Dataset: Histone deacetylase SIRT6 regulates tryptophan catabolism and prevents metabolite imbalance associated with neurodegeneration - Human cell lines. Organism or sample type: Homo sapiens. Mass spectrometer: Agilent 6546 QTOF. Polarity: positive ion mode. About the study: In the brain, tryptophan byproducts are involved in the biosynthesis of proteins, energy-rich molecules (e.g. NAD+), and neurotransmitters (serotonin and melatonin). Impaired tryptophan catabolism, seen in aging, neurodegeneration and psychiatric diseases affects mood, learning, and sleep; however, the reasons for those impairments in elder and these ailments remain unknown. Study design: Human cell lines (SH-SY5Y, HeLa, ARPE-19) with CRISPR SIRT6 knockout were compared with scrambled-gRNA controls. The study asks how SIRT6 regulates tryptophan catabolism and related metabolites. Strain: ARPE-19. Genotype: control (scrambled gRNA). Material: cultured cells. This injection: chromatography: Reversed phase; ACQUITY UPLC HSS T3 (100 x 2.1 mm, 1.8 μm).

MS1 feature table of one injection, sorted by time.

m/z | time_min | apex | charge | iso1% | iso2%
242.938 | 2.46 | 2.0e4 | - | - | -
203.052 | 2.48 | 1.6e5 | - | - | -
438.153 | 2.48 | 7.0e4 | - | - | -
221.095 | 2.48 | 6.7e4 | - | - | -
384.088 | 2.48 | 6.0e4 | - | - | -
307.062 | 2.48 | 5.6e4 | - | - | -
351.023 | 2.48 | 5.5e4 | - | - | -
345.015 | 2.48 | 4.0e4 | - | - | -
176.055 | 2.48 | 3.9e4 | - | - | -
201.016 | 2.48 | 3.6e4 | - | - | -
285.082 | 2.48 | 3.6e4 | - | - | -
363.040 | 2.48 | 3.4e4 | - | - | -
406.070 | 2.48 | 2.0e4 | - | - | -
277.175 | 2.50 | 1.5e5 | - | - | -
207.023 | 2.50 | 8.0e4 | - | - | -
145.049 | 2.50 | 7.7e4 | - | - | -
289.048 | 2.50 | 7.4e4 | - | - | -
163.060 | 2.50 | 7.2e4 | - | - | -
103.039 | 2.50 | 5.2e4 | - | - | -
237.087 | 2.50 | 4.9e4 | - | - | -
85.028 | 2.50 | 4.2e4 | - | - | -
225.120 | 2.50 | 2.5e4 | - | - | -
209.092 | 2.50 | 2.3e4 | - | - | -
172.133 | 2.50 | 2.3e4 | - | - | -
184.059 | 2.50 | 2.1e4 | - | - | -
86.060 | 2.52 | 8.7e4 | - | - | -
184.037 | 2.52 | 7.5e4 | - | - | -
128.070 | 2.52 | 4.9e4 | - | - | -
245.149 | 2.52 | 4.5e4 | - | - | -
354.126 | 2.52 | 3.6e4 | - | - | -
548.089 | 2.52 | 3.2e4 | 2 | 40 | -
376.171 | 2.52 | 3.0e4 | - | - | -
537.098 | 2.52 | 2.2e4 | 2 | 41 | -
162.058 | 2.54 | 1.5e5 | - | - | -
240.120 | 2.54 | 8.5e4 | - | - | -
322.106 | 2.54 | 7.6e4 | - | - | -
332.561 | 2.54 | 4.4e4 | 2 | 29 | -
298.114 | 2.54 | 3.2e4 | - | - | -
344.088 | 2.54 | 2.3e4 | - | - | -
159.065 | 2.54 | 2.2e4 | - | - | -
157.083 | 2.56 | 3.1e4 | - | - | -
190.107 | 2.56 | 2.9e4 | - | - | -
341.181 | 2.56 | 2.3e4 | - | - | -
149.020 | 2.58 | 1.2e5 | 1 | 16 | -
266.933 | 2.58 | 1.2e5 | - | - | -
180.101 | 2.58 | 8.6e4 | - | - | -
127.038 | 2.58 | 8.2e4 | - | - | -
308.918 | 2.58 | 7.6e4 | - | - | -
220.063 | 2.58 | 7.1e4 | - | - | -
206.995 | 2.58 | 5.8e4 | 1 | 14 | -
143.068 | 2.58 | 5.1e4 | - | - | -
280.129 | 2.58 | 5.1e4 | - | - | -
87.044 | 2.58 | 4.4e4 | - | - | -
310.915 | 2.58 | 3.0e4 | - | - | -
757.953 | 2.58 | 2.8e4 | - | - | -
536.060 | 2.58 | 2.7e4 | - | - | -
280.115 | 2.58 | 2.4e4 | - | - | -
366.876 | 2.58 | 2.4e4 | - | - | -
324.891 | 2.58 | 2.3e4 | - | - | -
105.054 | 2.58 | 2.1e4 | - | - | -
558.043 | 2.58 | 2.0e4 | - | - | -
779.935 | 2.58 | 1.9e4 | - | - | -
265.085 | 2.58 | 1.8e4 | - | - | -
372.083 | 2.60 | 1.0e5 | 1 | 18 | -
472.239 | 2.60 | 8.1e4 | 1 | 24 | -
96.922 | 2.60 | 7.5e4 | - | - | -
394.065 | 2.60 | 2.5e4 | - | - | -
454.181 | 2.63 | 8.0e4 | 1 | 23 | -
382.121 | 2.63 | 3.7e4 | - | - | -
204.132 | 2.63 | 3.2e4 | - | - | -
279.100 | 2.63 | 2.5e4 | - | - | -
360.139 | 2.63 | 2.1e4 | - | - | -
184.058 | 2.65 | 6.8e4 | - | - | -
138.906 | 2.65 | 5.8e4 | - | - | -
98.919 | 2.65 | 3.2e4 | - | - | -
211.105 | 2.65 | 2.9e4 | - | - | -
483.991 | 2.65 | 2.6e4 | - | - | -
233.099 | 2.65 | 2.2e4 | - | - | -
264.053 | 2.65 | 1.9e4 | - | - | -
264.013 | 2.65 | 1.9e4 | - | - | -
110.008 | 2.65 | 1.7e4 | - | - | -
203.008 | 2.67 | 1.3e5 | - | - | -
104.107 | 2.67 | 1.1e5 | 1 | 7 | -
294.154 | 2.67 | 9.2e4 | - | - | -
312.119 | 2.67 | 6.9e4 | - | - | -
203.081 | 2.67 | 6.5e4 | - | - | -
218.981 | 2.67 | 5.7e4 | - | - | -
162.076 | 2.67 | 4.3e4 | - | - | -
198.052 | 2.67 | 4.1e4 | - | - | -
296.089 | 2.67 | 3.3e4 | - | - | -
243.074 | 2.67 | 3.2e4 | - | - | -
181.026 | 2.67 | 2.5e4 | - | - | -
316.136 | 2.67 | 2.5e4 | - | - | -
233.113 | 2.67 | 2.0e4 | - | - | -
201.073 | 2.69 | 1.1e5 | - | - | -
148.004 | 2.69 | 7.2e4 | - | - | -
451.092 | 2.69 | 6.0e4 | - | - | -
269.113 | 2.69 | 4.5e4 | - | - | -
247.101 | 2.69 | 4.4e4 | - | - | -
176.128 | 2.69 | 3.4e4 | - | - | -
240.109 | 2.69 | 3.2e4 | 1 | 21 | -
312.095 | 2.69 | 2.4e4 | - | - | -
394.127 | 2.69 | 2.2e4 | - | - | -
212.090 | 2.69 | 2.1e4 | - | - | -
290.134 | 2.69 | 2.0e4 | - | - | -
125.986 | 2.69 | 1.9e4 | - | - | -
279.229 | 2.69 | 1.8e4 | - | - | -
217.047 | 2.69 | 1.8e4 | - | - | -
196.865 | 2.69 | 1.8e4 | - | - | -
326.145 | 2.71 | 1.5e5 | 1 | 16 | -
144.065 | 2.71 | 8.3e4 | - | - | -
296.121 | 2.71 | 7.2e4 | - | - | -
82.945 | 2.71 | 6.9e4 | - | - | -
166.047 | 2.71 | 6.5e4 | - | - | -
263.095 | 2.71 | 5.8e4 | - | - | -
120.065 | 2.71 | 3.9e4 | - | - | -
625.004 | 2.71 | 3.0e4 | - | - | -
137.071 | 2.71 | 2.4e4 | - | - | -
169.985 | 2.71 | 2.2e4 | - | - | -
274.139 | 2.71 | 1.9e4 | - | - | -
198.862 | 2.71 | 1.7e4 | - | - | -
140.903 | 2.73 | 3.8e4 | - | - | -
589.921 | 2.73 | 2.5e4 | - | - | -
653.888 | 2.73 | 1.8e4 | - | - | -
90.976 | 2.75 | 7.9e4 | - | - | -
298.114 | 2.75 | 5.9e4 | - | - | -
144.047 | 2.75 | 2.9e4 | - | - | -
210.076 | 2.75 | 2.0e4 | - | - | -
320.095 | 2.75 | 1.9e4 | - | - | -
595.929 | 2.77 | 4.9e4 | 1 | 14 | -
352.111 | 2.77 | 3.3e4 | - | - | -
151.035 | 2.77 | 3.1e4 | - | - | -
283.103 | 2.77 | 2.6e4 | - | - | -
226.068 | 2.77 | 2.6e4 | - | - | -
330.129 | 2.77 | 2.5e4 | - | - | -
305.085 | 2.77 | 2.2e4 | - | - | -
294.217 | 2.77 | 1.9e4 | - | - | -
388.153 | 2.77 | 1.8e4 | - | - | -
169.047 | 2.79 | 3.4e4 | - | - | -
195.112 | 2.79 | 2.0e4 | - | - | -
310.139 | 2.81 | 1.6e5 | 1 | 17 | -
240.084 | 2.81 | 8.0e4 | - | - | -
200.091 | 2.81 | 2.9e4 | - | - | -
332.121 | 2.81 | 2.8e4 | - | - | -
628.900 | 2.81 | 2.3e4 | - | - | -
253.118 | 2.83 | 1.4e5 | 1 | 15 | -
210.196 | 2.83 | 9.4e4 | 1 | 15 | -
372.083 | 2.83 | 7.9e4 | 1 | 16 | -
294.144 | 2.83 | 5.2e4 | - | - | -
350.101 | 2.83 | 4.9e4 | - | - | -
275.100 | 2.83 | 2.7e4 | - | - | -
241.079 | 2.86 | 9.9e4 | - | - | -
603.022 | 2.86 | 4.4e4 | - | - | -
175.086 | 2.86 | 3.6e4 | - | - | -
257.053 | 2.86 | 3.3e4 | - | - | -
157.047 | 2.86 | 2.7e4 | - | - | -
385.219 | 2.86 | 2.5e4 | - | - | -
282.181 | 2.86 | 1.8e4 | 2 | 42 | -
573.947 | 2.88 | 9.6e4 | - | - | -
172.042 | 2.88 | 6.8e4 | - | - | -
247.110 | 2.88 | 2.9e4 | - | - | -
190.053 | 2.88 | 2.0e4 | - | - | -
114.060 | 2.88 | 2.0e4 | - | - | -
468.196 | 2.88 | 1.8e4 | - | - | -
378.132 | 2.90 | 5.1e4 | - | - | -
171.063 | 2.90 | 2.2e4 | - | - | -
236.128 | 2.90 | 2.0e4 | - | - | -
469.105 | 2.92 | 1.6e5 | 1 | 23 | 13
160.075 | 2.92 | 1.1e5 | 1 | 14 | -
220.063 | 2.92 | 7.0e4 | - | - | -
126.022 | 2.92 | 4.5e4 | - | - | -
491.086 | 2.92 | 4.4e4 | 1 | 19 | -
181.070 | 2.92 | 4.2e4 | - | - | -
229.154 | 2.92 | 3.4e4 | - | - | -
233.149 | 2.92 | 2.0e4 | - | - | -
362.155 | 2.92 | 1.7e4 | - | - | -
618.872 | 2.92 | 1.7e4 | - | - | -
380.148 | 2.94 | 9.2e4 | 1 | 20 | -
429.245 | 2.96 | 8.0e4 | 1 | 23 | -
267.133 | 2.96 | 7.2e4 | - | - | -
73.532 | 2.96 | 7.0e4 | - | - | -
269.110 | 2.96 | 5.3e4 | - | - | -
236.074 | 2.96 | 5.2e4 | 2 | 22 | -
471.139 | 2.96 | 2.7e4 | - | - | -
199.057 | 2.96 | 2.0e4 | - | - | -
159.091 | 2.98 | 8.2e4 | 1 | 17 | -
235.111 | 2.98 | 5.9e4 | - | - | -
211.107 | 2.98 | 4.1e4 | - | - | -
552.968 | 2.98 | 3.5e4 | 1 | 30 | -
203.139 | 2.98 | 3.3e4 | - | - | -
405.008 | 2.98 | 2.1e4 | - | - | -
314.109 | 2.98 | 1.9e4 | - | - | -
186.112 | 3.00 | 1.0e5 | 1 | 11 | -
100.112 | 3.00 | 9.0e4 | - | - | -
174.112 | 3.00 | 2.9e4 | - | - | -
172.956 | 3.00 | 2.0e4 | - | - | -
301.474 | 3.02 | 7.3e4 | - | - | -
276.144 | 3.04 | 1.1e5 | 1 | 14 | -
262.164 | 3.04 | 1.1e5 | 1 | 16 | -
164.037 | 3.04 | 7.8e4 | - | - | -
